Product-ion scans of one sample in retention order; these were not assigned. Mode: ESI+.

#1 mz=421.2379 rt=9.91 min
89.059 9
90.974 8
123.121 12
146.984 19
182.953 6
183.020 8
218.923 15
221.055 24
226.950 19
286.986 10
307.971 6
310.948 6
353.807 10
421.233 100

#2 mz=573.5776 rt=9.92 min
82.947 12
135.092 8
200.954 15
306.267 9
318.291 9
336.322 9
345.323 17
358.336 13
393.663 11
482.903 19
502.978 10
555.551 28
571.469 10
573.575 100

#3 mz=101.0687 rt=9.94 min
94.914 8
97.994 7
101.070 100

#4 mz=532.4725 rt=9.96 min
90.977 20
147.117 7
148.005 6
158.965 20
226.952 100
227.959 8
362.928 11
470.815 5
513.511 5
529.550 11
530.431 5
530.841 7
530.972 6
532.475 71

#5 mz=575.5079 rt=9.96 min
200.953 12
226.957 17
305.302 10
443.000 6
510.985 6
555.548 23
556.564 7
557.574 10
560.533 6
573.369 7
573.484 10
573.526 15
573.581 30
575.503 100

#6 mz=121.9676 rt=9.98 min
121.077 23
121.966 100
122.098 47

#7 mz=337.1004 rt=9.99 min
90.980 100
132.988 92
135.003 40
146.062 66
152.000 55
165.091 45
269.009 72
270.141 72
270.979 43
277.236 53
279.110 68
295.889 74
335.183 43
335.246 94

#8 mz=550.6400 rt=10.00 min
90.979 13
107.964 31
141.071 18
158.950 18
176.133 17
226.954 18
296.330 27
298.348 100
299.359 36
362.979 16
508.980 15
547.087 15
547.555 17
548.564 22

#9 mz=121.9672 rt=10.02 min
80.936 5
121.966 100

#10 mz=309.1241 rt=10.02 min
107.959 41
140.971 49
183.098 62
184.889 59
191.995 64
193.069 67
210.099 49
241.016 90
242.852 59
269.000 100
294.066 59
307.166 54
307.222 59

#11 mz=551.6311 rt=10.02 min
237.214 5
276.935 6
282.285 6
298.351 19
300.354 6
325.309 11
412.991 7
416.964 6
503.279 7
528.010 6
549.009 6
549.303 6
550.087 7
551.628 100

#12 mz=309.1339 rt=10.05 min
140.979 5
153.035 6
172.966 5
195.963 5
198.104 5
243.919 11
268.310 6
307.151 17
309.135 100

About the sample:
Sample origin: Homo sapiens
MS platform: impact
Material: feces
Extract: ethanol-water (9:1)
Method: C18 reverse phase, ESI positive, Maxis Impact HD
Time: day 24
Clinical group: healthy
Project: Malawi Legume Study
MassIVE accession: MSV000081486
